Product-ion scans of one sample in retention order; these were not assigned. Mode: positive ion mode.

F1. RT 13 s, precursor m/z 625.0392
- 220.933:3
- 226.951:3
- 288.919:5
- 393.968:3
- 413.977:2
- 455.985:2
- 475.991:3
- 477.987:5
- 540.005:14
- 558.017:4
- 622.029:100
- 623.031:17

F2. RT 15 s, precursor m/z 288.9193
- 80.952:8
- 82.949:6
- 90.978:5
- 96.922:14
- 100.078:100
- 101.079:4
- 112.114:5
- 112.895:15
- 114.896:4
- 120.967:11
- 143.033:13
- 168.062:12
- 171.149:48
- 191.073:4
- 231.071:6
- 252.082:11

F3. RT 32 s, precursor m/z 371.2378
- 110.072:3
- 118.087:41
- 119.091:3
- 129.100:7
- 167.115:3
- 194.128:6
- 195.111:58
- 196.114:6
- 237.134:4
- 254.159:100
- 255.162:9

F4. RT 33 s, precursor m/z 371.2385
- 84.085:3
- 110.074:4
- 118.087:50
- 119.090:2
- 129.103:8
- 167.116:4
- 194.128:9
- 195.111:77
- 196.113:7
- 197.116:2
- 237.132:4
- 254.159:100
- 255.162:13

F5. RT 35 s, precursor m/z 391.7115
- 84.047:33
- 84.085:62
- 86.099:45
- 102.056:29
- 110.073:100
- 127.087:31
- 129.102:37
- 130.050:98
- 131.050:15
- 147.076:86
- 148.079:15
- 170.117:16
- 175.089:26
- 181.105:19
- 197.127:45
- 215.138:45
- 226.154:16
- 298.136:15

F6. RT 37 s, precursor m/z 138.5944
- 70.070:36
- 77.042:19
- 78.047:2
- 80.055:2
- 91.057:28
- 92.061:5
- 93.072:5
- 95.052:8
- 102.049:6
- 103.056:100
- 104.058:10
- 105.047:13
- 117.058:3
- 118.065:17
- 119.073:9
- 120.081:69
- 121.085:4
- 130.065:14

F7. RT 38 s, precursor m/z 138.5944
- 70.070:36
- 77.042:24
- 81.038:3
- 91.058:26
- 93.073:5
- 95.052:10
- 102.050:6
- 103.056:100
- 104.060:11
- 105.047:6
- 117.058:4
- 118.065:13
- 119.073:8
- 120.081:48
- 121.084:2
- 130.066:14

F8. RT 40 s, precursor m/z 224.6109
- 70.070:23
- 91.057:16
- 96.047:16
- 97.054:14
- 100.075:12
- 103.057:24
- 112.087:10
- 120.081:100
- 124.077:8
- 125.070:9
- 128.058:12
- 130.067:16
- 143.056:12
- 143.084:8
- 146.060:13
- 148.076:8
- 152.068:15
- 202.121:13

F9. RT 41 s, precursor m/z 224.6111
- 70.070:23
- 87.082:8
- 91.058:20
- 96.047:13
- 97.055:10
- 100.077:19
- 103.057:32
- 104.067:27
- 112.087:11
- 120.082:100
- 121.083:13
- 125.072:16
- 128.061:25
- 146.060:17
- 167.090:9
- 170.094:9
- 184.114:13
- 202.120:9

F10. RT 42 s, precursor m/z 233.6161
- 70.071:28
- 91.057:16
- 103.056:35
- 104.067:47
- 112.089:18
- 120.081:100
- 125.071:26
- 128.062:36
- 129.068:13
- 132.081:13
- 143.085:19
- 146.060:16
- 148.074:26
- 152.068:10
- 153.069:12
- 167.091:14
- 184.118:28
- 202.122:10

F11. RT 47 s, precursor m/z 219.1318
- 60.050:10
- 86.099:100
- 87.100:5
- 116.073:6
- 128.107:4
- 130.064:8
- 131.005:4
- 132.044:6
- 132.102:37
- 146.059:6
- 158.056:6
- 165.004:4
- 173.127:19

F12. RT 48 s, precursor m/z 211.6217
- 70.070:9
- 77.043:4
- 84.048:24
- 84.084:84
- 84.963:11
- 85.087:8
- 86.098:4
- 93.072:4
- 103.056:26
- 104.057:3
- 111.092:5
- 112.088:9
- 116.072:8
- 120.081:100
- 121.083:8
- 127.099:4
- 129.066:6
- 129.103:34

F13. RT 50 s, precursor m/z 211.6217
- 70.071:9
- 77.042:6
- 84.048:32
- 84.085:82
- 84.962:8
- 85.087:7
- 93.073:11
- 94.071:5
- 103.055:33
- 104.058:9
- 111.093:10
- 120.082:100
- 121.086:9
- 129.102:58
- 186.129:9

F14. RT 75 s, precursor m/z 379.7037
- 84.086:17
- 86.100:24
- 116.072:12
- 129.102:42
- 150.091:21
- 157.133:39
- 185.128:7
- 195.076:11
- 198.110:45
- 199.112:10
- 216.122:100
- 217.125:13
- 264.093:8
- 276.154:8
- 293.146:37
- 294.153:8
- 341.169:27
- 363.185:12

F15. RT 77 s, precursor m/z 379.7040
- 84.083:18
- 86.100:26
- 129.103:42
- 130.106:9
- 150.090:22
- 157.133:50
- 195.074:22
- 198.113:50
- 216.121:100
- 217.123:29
- 226.113:9
- 234.132:15
- 242.098:19
- 276.154:9
- 293.147:50
- 341.172:58
- 342.170:17
- 363.184:12

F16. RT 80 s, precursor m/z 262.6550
- 84.049:6
- 84.085:41
- 85.088:8
- 91.057:55
- 107.052:6
- 110.072:11
- 111.078:5
- 119.050:43
- 128.988:7
- 129.102:62
- 130.089:4
- 136.076:100
- 147.042:6
- 147.114:5
- 174.992:5

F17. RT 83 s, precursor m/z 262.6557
- 83.064:5
- 84.047:10
- 84.084:75
- 86.100:9
- 91.057:73
- 100.993:6
- 101.110:5
- 107.052:9
- 110.072:27
- 119.050:45
- 120.054:6
- 129.103:71
- 130.086:8
- 130.105:9
- 136.076:100
- 137.080:8
- 147.045:5
- 227.110:5

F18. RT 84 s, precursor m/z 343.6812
- 84.085:12
- 91.057:14
- 118.062:6
- 119.049:18
- 120.081:7
- 127.041:5
- 129.102:7
- 136.075:100
- 137.079:14
- 191.114:5
- 210.108:6
- 228.116:7
- 229.115:13
- 303.168:11
- 326.167:10

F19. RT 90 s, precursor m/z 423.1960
- 118.087:85
- 192.066:6
- 197.127:6
- 210.074:4
- 212.089:5
- 217.133:9
- 243.134:9
- 245.127:53
- 246.130:8
- 258.130:5
- 287.150:10
- 304.175:100
- 305.178:13
- 321.145:5
- 339.152:11
- 351.147:5
- 369.165:6
- 387.174:12

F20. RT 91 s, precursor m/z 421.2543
- 118.087:71
- 119.091:4
- 217.133:6
- 228.083:3
- 244.145:4
- 245.126:51
- 246.132:7
- 258.135:2
- 287.148:5
- 304.174:100
- 305.178:16
- 306.180:2
- 339.152:3
- 387.172:4

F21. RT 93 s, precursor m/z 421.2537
- 98.063:2
- 118.087:100
- 119.090:5
- 175.084:3
- 217.132:11
- 244.141:5
- 245.126:61
- 246.130:9
- 287.148:9
- 288.144:3
- 304.174:95
- 305.177:16
- 306.176:3

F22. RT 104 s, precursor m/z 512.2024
- 240.098:7
- 258.111:6
- 276.123:6
- 284.090:12
- 304.150:7
- 339.170:12
- 357.183:16
- 379.165:14
- 397.177:50
- 398.174:10
- 415.187:7
- 423.201:8
- 450.197:16
- 468.211:100
- 469.217:21
- 470.213:5
- 496.232:8
- 512.205:24

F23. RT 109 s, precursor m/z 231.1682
- 70.071:7
- 72.086:100
- 73.089:4
- 86.100:22
- 116.072:18
- 117.071:2
- 132.102:10

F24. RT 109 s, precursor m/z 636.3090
- 133.060:30
- 229.116:22
- 246.095:32
- 246.144:49
- 279.131:81
- 280.137:25
- 307.127:99
- 309.142:100
- 319.126:71
- 327.152:80
- 337.137:61
- 338.140:24
- 355.147:45
- 373.159:26
- 420.211:26
- 450.217:23
- 552.262:50
- 582.278:32

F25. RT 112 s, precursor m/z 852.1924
- 72.086:7
- 116.071:3
- 132.102:6
- 229.152:12
- 230.160:3
- 231.168:100
- 232.170:18
- 622.028:63
- 623.034:12

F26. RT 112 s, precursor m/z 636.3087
- 133.061:30
- 229.118:28
- 246.096:48
- 246.143:54
- 279.131:100
- 291.131:29
- 307.126:83
- 309.142:90
- 310.146:16
- 319.129:46
- 327.152:58
- 337.137:62
- 345.163:26
- 355.149:31
- 420.211:27
- 450.225:17
- 552.266:28
- 582.279:20

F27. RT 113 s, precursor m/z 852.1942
- 72.085:10
- 116.071:4
- 132.103:4
- 135.003:3
- 185.165:4
- 229.152:13
- 231.168:100
- 232.171:18
- 622.029:62
- 623.040:8
- 624.037:2

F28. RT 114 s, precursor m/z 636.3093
- 133.061:22
- 201.121:17
- 229.116:29
- 246.094:54
- 246.143:51
- 279.132:100
- 291.132:24
- 307.127:76
- 309.143:99
- 319.126:54
- 327.152:68
- 337.137:75
- 345.162:32
- 355.148:45
- 420.211:28
- 450.223:23
- 552.266:30
- 582.274:40

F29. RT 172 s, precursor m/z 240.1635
- 74.064:11
- 84.047:5
- 84.084:78
- 85.088:8
- 86.101:5
- 116.053:5
- 129.103:54
- 130.107:5
- 133.051:7
- 139.087:10
- 144.043:10
- 151.085:6
- 155.118:7
- 161.046:30
- 162.053:100
- 163.055:7
- 167.115:6
- 195.147:5

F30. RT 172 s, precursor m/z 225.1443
- 70.070:68
- 84.085:16
- 86.100:21
- 91.058:37
- 100.079:10
- 107.050:13
- 110.073:33
- 112.088:10
- 113.073:11
- 119.050:27
- 134.061:22
- 135.068:30
- 136.076:100
- 137.078:17
- 157.107:13
- 186.090:17
- 188.105:50
- 216.102:10

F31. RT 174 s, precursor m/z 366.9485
- 70.070:13
- 84.049:9
- 84.083:16
- 110.073:100
- 129.101:9
- 130.050:15
- 147.075:11
- 156.074:15
- 162.099:8
- 165.103:7
- 176.117:13
- 183.147:15
- 192.100:12
- 210.112:8
- 231.123:44
- 232.124:12
- 238.163:8
- 284.135:19

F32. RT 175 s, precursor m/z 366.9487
- 70.071:13
- 84.048:11
- 84.084:13
- 110.073:100
- 129.102:19
- 130.050:19
- 147.076:10
- 156.076:14
- 165.101:10
- 176.117:12
- 179.114:8
- 183.148:12
- 192.102:11
- 224.092:9
- 231.122:59
- 232.122:10
- 249.096:9
- 284.133:14

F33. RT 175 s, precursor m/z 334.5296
- 70.071:19
- 84.084:100
- 86.098:27
- 104.056:14
- 110.072:52
- 112.089:11
- 129.103:96
- 130.085:11
- 130.108:11
- 136.074:11
- 147.112:28
- 155.118:11
- 156.075:15
- 181.131:11
- 183.150:12
- 231.123:16
- 241.127:13
- 244.162:30

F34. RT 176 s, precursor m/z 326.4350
- 70.069:15
- 84.046:11
- 84.084:16
- 110.072:100
- 112.088:12
- 129.103:32
- 130.051:14
- 156.076:10
- 165.102:10
- 176.118:28
- 183.148:14
- 221.136:10
- 231.121:75
- 232.123:21
- 237.129:10
- 238.163:9
- 249.096:12
- 284.135:12

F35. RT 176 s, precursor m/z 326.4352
- 70.071:23
- 84.047:11
- 84.084:16
- 110.073:100
- 112.087:12
- 129.102:19
- 130.050:13
- 156.076:10
- 162.099:7
- 165.102:8
- 176.117:21
- 183.147:10
- 195.113:6
- 231.121:63
- 232.126:9
- 238.162:7
- 249.095:13
- 284.133:9

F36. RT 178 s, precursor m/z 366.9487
- 70.070:14
- 84.048:11
- 84.085:13
- 110.073:100
- 112.087:9
- 129.102:18
- 130.050:19
- 147.076:14
- 156.076:14
- 165.102:10
- 176.117:14
- 183.148:14
- 192.102:12
- 214.106:8
- 231.122:56
- 232.122:12
- 249.095:11
- 284.132:18

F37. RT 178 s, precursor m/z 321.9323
- 70.070:30
- 83.067:10
- 84.084:29
- 95.062:9
- 110.072:100
- 112.089:21
- 129.103:23
- 130.049:15
- 136.077:15
- 156.076:18
- 157.107:14
- 176.117:21
- 188.106:12
- 210.123:8
- 219.121:9
- 231.122:53
- 233.128:23
- 292.173:11

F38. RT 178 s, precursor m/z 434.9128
- 70.070:21
- 84.085:20
- 86.100:13
- 110.073:100
- 129.102:52
- 130.050:17
- 164.105:22
- 183.149:13
- 194.116:21
- 212.127:26
- 226.118:13
- 230.138:29
- 231.121:72
- 232.121:15
- 245.111:45
- 277.189:17
- 284.134:21
- 307.198:13

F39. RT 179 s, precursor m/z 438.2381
- 70.070:28
- 84.084:21
- 86.099:26
- 110.072:45
- 129.103:84
- 164.106:66
- 194.116:20
- 196.132:18
- 209.091:34
- 212.126:63
- 226.117:41
- 230.137:57
- 231.123:51
- 243.142:25
- 245.111:100
- 277.188:38
- 307.198:20
- 325.209:20

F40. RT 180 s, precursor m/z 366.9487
- 70.070:15
- 84.047:12
- 84.084:16
- 110.073:100
- 111.076:10
- 129.103:15
- 130.050:18
- 147.077:10
- 156.077:12
- 162.102:10
- 176.117:16
- 183.147:14
- 192.101:15
- 221.137:9
- 231.122:59
- 232.118:13
- 249.096:12
- 284.133:14

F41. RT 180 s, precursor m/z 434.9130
- 70.070:14
- 84.084:17
- 110.073:100
- 112.086:13
- 129.103:53
- 130.050:19
- 147.077:19
- 156.075:15
- 164.107:18
- 183.148:16
- 212.126:20
- 230.137:12
- 231.122:86
- 232.122:24
- 245.111:31
- 249.097:15
- 277.189:17
- 284.133:29

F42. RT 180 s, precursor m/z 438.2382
- 70.070:21
- 84.084:33
- 86.100:30
- 110.072:86
- 129.102:64
- 164.107:32
- 194.119:22
- 196.131:28
- 209.091:40
- 212.126:59
- 226.117:20
- 230.137:54
- 231.123:65
- 232.123:35
- 245.111:100
- 277.188:41
- 284.132:26
- 307.201:25

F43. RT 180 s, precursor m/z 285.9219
- 70.070:26
- 84.048:9
- 84.084:21
- 93.047:9
- 110.073:100
- 111.077:8
- 112.088:14
- 129.103:22
- 130.049:11
- 156.077:9
- 162.100:10
- 176.117:26
- 183.147:8
- 195.112:8
- 221.137:8
- 231.121:58
- 232.123:7
- 249.131:7

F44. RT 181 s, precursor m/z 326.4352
- 70.070:21
- 84.048:12
- 84.085:16
- 110.073:100
- 112.088:9
- 129.103:24
- 130.050:12
- 136.076:7
- 156.076:7
- 162.100:7
- 176.117:24
- 183.148:10
- 221.138:7
- 231.122:59
- 232.124:7
- 238.164:7
- 249.096:9
- 284.133:8

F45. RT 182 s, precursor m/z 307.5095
- 72.085:9
- 84.047:8
- 84.085:36
- 86.099:13
- 103.057:11
- 110.072:9
- 120.082:100
- 121.065:10
- 125.071:17
- 129.102:96
- 136.077:13
- 139.088:8
- 167.093:15
- 176.069:10
- 184.119:29
- 186.123:11
- 235.118:9
- 240.131:15

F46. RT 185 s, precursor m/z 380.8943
- 70.071:18
- 84.048:12
- 84.084:15
- 110.073:100
- 129.102:55
- 130.051:22
- 147.077:14
- 156.075:13
- 176.116:20
- 183.148:18
- 195.112:12
- 201.120:15
- 231.122:97
- 237.133:11
- 238.163:12
- 254.159:12
- 271.186:12
- 284.134:15

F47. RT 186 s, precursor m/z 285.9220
- 70.070:30
- 83.064:10
- 84.047:9
- 84.084:23
- 93.047:9
- 110.072:100
- 112.088:15
- 129.102:18
- 130.050:9
- 156.076:8
- 162.102:9
- 176.117:32
- 183.148:8
- 195.111:8
- 221.138:9
- 231.122:66
- 232.126:10
- 249.096:9

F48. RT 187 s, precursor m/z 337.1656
- 84.084:20
- 86.099:9
- 93.047:6
- 95.063:6
- 110.073:100
- 112.087:5
- 129.103:15
- 143.079:10
- 152.080:15
- 156.076:11
- 175.118:19
- 197.101:6
- 225.095:22
- 227.110:9
- 231.123:8
- 268.135:8
- 288.201:21
- 308.114:7

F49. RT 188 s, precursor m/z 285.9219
- 70.070:26
- 83.064:7
- 84.048:8
- 84.084:21
- 93.048:6
- 110.073:100
- 112.088:13
- 129.102:17
- 130.051:7
- 156.076:6
- 162.102:9
- 176.117:29
- 195.111:7
- 221.138:8
- 231.122:62
- 232.125:7
- 238.163:7
- 249.095:9

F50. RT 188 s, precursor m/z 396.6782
- 84.084:14
- 86.101:13
- 102.057:13
- 110.072:100
- 111.075:8
- 126.055:29
- 129.103:12
- 136.075:9
- 144.067:10
- 154.049:12
- 171.075:15
- 182.081:8
- 189.084:34
- 225.095:14
- 251.147:8
- 290.161:11
- 308.169:10
- 388.162:8

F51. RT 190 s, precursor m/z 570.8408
- 110.073:59
- 129.103:15
- 147.077:19
- 156.077:13
- 231.123:66
- 232.129:12
- 249.096:21
- 266.122:13
- 284.134:66
- 285.136:13
- 365.228:21
- 412.227:17
- 458.286:14
- 474.293:14
- 488.802:27
- 489.298:20
- 519.320:23
- 570.840:100

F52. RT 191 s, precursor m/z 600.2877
- 86.100:26
- 133.061:54
- 183.111:12
- 192.065:54
- 220.058:100
- 221.063:17
- 229.117:22
- 246.143:48
- 261.121:21
- 289.117:14
- 291.131:27
- 306.179:16
- 309.143:10
- 319.127:66
- 320.132:15
- 355.195:35
- 404.215:10
- 432.208:12

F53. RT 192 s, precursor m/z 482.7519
- 70.070:17
- 84.085:9
- 129.104:8
- 130.050:20
- 136.076:14
- 147.076:51
- 153.101:13
- 179.115:10
- 181.097:7
- 227.102:19
- 231.121:12
- 233.127:12
- 244.127:100
- 245.130:14
- 246.133:10
- 280.162:14
- 377.216:12
- 425.239:9

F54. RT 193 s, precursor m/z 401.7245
- 70.070:11
- 84.049:7
- 84.084:30
- 110.073:8
- 120.081:10
- 129.103:100
- 130.050:12
- 136.076:11
- 147.076:17
- 181.132:6
- 222.121:6
- 231.123:6
- 233.127:6
- 240.132:11
- 244.126:16
- 258.141:5
- 281.196:6
- 299.205:8

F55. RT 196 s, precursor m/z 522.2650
- 132.102:20
- 180.064:17
- 183.112:15
- 192.064:23
- 198.111:23
- 201.120:14
- 228.085:18
- 241.152:16
- 246.095:44
- 261.121:15
- 279.131:100
- 280.136:19
- 291.132:15
- 307.127:24
- 309.142:39
- 319.127:19
- 327.152:59
- 438.222:36

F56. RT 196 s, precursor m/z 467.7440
- 70.070:52
- 84.048:62
- 86.100:33
- 110.072:100
- 129.103:35
- 164.105:47
- 183.150:32
- 194.115:52
- 196.132:34
- 212.126:29
- 227.102:48
- 230.135:39
- 231.120:96
- 232.118:31
- 244.126:45
- 254.120:29
- 369.183:29
- 425.722:67

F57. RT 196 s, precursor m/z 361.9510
- 70.070:24
- 84.047:13
- 84.084:24
- 86.099:16
- 110.072:100
- 129.104:24
- 130.051:12
- 162.100:11
- 176.116:14
- 183.108:12
- 183.147:18
- 201.120:13
- 219.122:45
- 221.136:11
- 231.122:71
- 232.125:13
- 247.116:22
- 266.123:10

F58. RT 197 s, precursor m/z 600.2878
- 86.099:25
- 87.104:11
- 129.104:15
- 133.061:44
- 183.114:21
- 192.063:43
- 220.059:100
- 221.061:14
- 229.115:25
- 233.129:12
- 244.127:68
- 246.142:54
- 261.124:20
- 291.129:33
- 306.181:14
- 319.126:56
- 355.197:32
- 432.212:19

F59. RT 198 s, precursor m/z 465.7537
- 70.070:37
- 84.048:27
- 84.085:12
- 86.100:20
- 110.073:100
- 129.102:34
- 130.050:25
- 132.081:12
- 147.077:39
- 155.092:19
- 183.148:21
- 192.101:17
- 227.099:47
- 231.122:81
- 232.119:34
- 244.127:32
- 248.111:12
- 266.121:20

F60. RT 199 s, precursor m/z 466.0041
- 70.070:51
- 84.048:29
- 86.100:26
- 101.073:18
- 110.072:100
- 129.102:29
- 130.051:23
- 140.081:14
- 147.076:31
- 170.058:14
- 183.148:26
- 192.100:17
- 227.100:44
- 231.122:93
- 232.118:29
- 237.128:15
- 244.127:30
- 266.120:22

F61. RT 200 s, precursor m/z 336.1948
- 70.070:32
- 84.048:24
- 84.084:40
- 86.100:20
- 110.073:61
- 120.081:16
- 129.103:100
- 130.065:23
- 131.118:13
- 132.081:50
- 136.074:12
- 142.062:16
- 159.091:89
- 170.058:85
- 171.064:14
- 209.090:12
- 231.122:54
- 244.163:32

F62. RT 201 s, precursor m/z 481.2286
- 70.070:36
- 86.100:46
- 110.073:74
- 129.103:24
- 130.051:35
- 136.075:98
- 137.081:16
- 147.076:85
- 148.061:29
- 193.097:100
- 197.127:19
- 221.090:35
- 227.099:27
- 231.118:29
- 243.131:21
- 244.127:91
- 252.107:17
- 261.142:24

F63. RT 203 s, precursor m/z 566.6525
- 70.071:9
- 86.101:7
- 110.072:19
- 130.050:13
- 147.075:33
- 216.122:12
- 221.128:6
- 227.102:11
- 231.122:23
- 232.118:8
- 244.128:100
- 245.129:13
- 251.136:9
- 279.132:7
- 323.194:36
- 371.216:11
- 493.267:6
- 509.298:6

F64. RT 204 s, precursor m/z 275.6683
- 70.070:14
- 72.086:11
- 86.100:8
- 91.057:17
- 112.088:22
- 115.088:7
- 119.050:18
- 136.076:100
- 137.078:9
- 138.066:6
- 143.081:7
- 157.108:5
- 180.100:12
- 185.102:24
- 197.126:12
- 239.148:70
- 240.151:9
- 256.174:8

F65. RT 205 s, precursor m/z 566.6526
- 70.070:12
- 110.073:26
- 129.102:8
- 130.050:11
- 147.076:45
- 155.092:7
- 183.148:10
- 227.101:16
- 231.122:28
- 232.121:12
- 244.127:100
- 245.130:14
- 249.095:6
- 266.124:11
- 302.148:8
- 323.194:31
- 519.312:7
- 550.331:8

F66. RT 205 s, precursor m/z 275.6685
- 70.070:19
- 72.086:16
- 86.100:10
- 91.057:21
- 112.088:24
- 115.088:8
- 119.050:21
- 124.087:8
- 136.076:100
- 137.078:9
- 138.066:6
- 143.081:7
- 180.100:14
- 185.102:22
- 197.127:12
- 239.148:65
- 240.151:7
- 256.175:7

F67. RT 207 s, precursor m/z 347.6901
- 70.070:25
- 84.084:24
- 86.100:24
- 110.073:33
- 112.087:27
- 119.050:13
- 120.082:13
- 129.102:21
- 136.076:100
- 150.091:25
- 154.085:16
- 180.099:24
- 185.103:13
- 198.110:16
- 239.147:75
- 258.133:13
- 275.149:14
- 338.183:16

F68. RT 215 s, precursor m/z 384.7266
- 70.070:33
- 84.048:18
- 110.073:84
- 112.089:13
- 115.088:11
- 129.102:22
- 155.092:11
- 176.116:13
- 183.148:18
- 231.122:100
- 232.125:17
- 237.133:15
- 238.163:12
- 246.161:15
- 251.153:16
- 254.159:17
- 271.185:16
- 365.228:11

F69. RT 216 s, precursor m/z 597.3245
- 230.137:8
- 244.127:6
- 253.163:22
- 279.133:6
- 288.202:12
- 305.158:6
- 322.185:9
- 330.211:8
- 414.235:9
- 435.269:23
- 436.273:7
- 450.255:14
- 477.281:23
- 478.283:7
- 561.301:30
- 562.304:10
- 579.312:10
- 597.323:100

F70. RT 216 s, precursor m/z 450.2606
- 70.070:37
- 84.084:44
- 86.100:54
- 129.103:100
- 136.076:23
- 164.107:42
- 194.116:22
- 208.101:18
- 209.126:59
- 212.127:40
- 226.154:47
- 230.142:51
- 239.137:31
- 257.148:30
- 279.130:80
- 292.163:32
- 320.159:35
- 322.174:23

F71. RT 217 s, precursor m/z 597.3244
- 230.138:8
- 253.164:19
- 288.201:10
- 305.157:5
- 322.184:9
- 330.212:8
- 376.196:6
- 414.232:7
- 432.243:5
- 435.269:22
- 436.273:8
- 450.254:16
- 477.280:25
- 478.283:8
- 561.303:25
- 562.306:8
- 579.313:9
- 597.323:100

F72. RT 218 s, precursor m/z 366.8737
- 70.070:28
- 84.048:12
- 84.084:51
- 86.100:13
- 110.072:24
- 125.071:32
- 127.087:19
- 129.103:100
- 130.065:21
- 147.112:16
- 159.091:49
- 208.103:12
- 244.163:30
- 256.142:45
- 272.172:17
- 284.137:38
- 354.209:13
- 355.197:23

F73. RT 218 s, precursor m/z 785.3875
- 189.121:6
- 201.104:17
- 229.098:36
- 240.132:11
- 340.130:7
- 342.183:16
- 351.164:9
- 369.177:9
- 417.214:48
- 418.217:15
- 466.229:7
- 521.272:14
- 597.268:24
- 598.270:9
- 682.358:8
- 710.356:30
- 711.357:16
- 785.388:100

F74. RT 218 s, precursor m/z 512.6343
- 70.070:15
- 84.084:10
- 110.072:36
- 129.103:17
- 130.050:16
- 147.076:39
- 155.092:9
- 227.100:13
- 231.122:49
- 232.123:7
- 244.127:100
- 245.128:10
- 254.158:7
- 266.123:9
- 271.185:8
- 365.227:9
- 382.256:12
- 491.318:12

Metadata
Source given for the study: food metagenome
MS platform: maXis
Sample: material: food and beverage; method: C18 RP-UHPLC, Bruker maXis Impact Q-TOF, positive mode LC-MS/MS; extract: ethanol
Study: Global Foodomics dataset 3500
Repository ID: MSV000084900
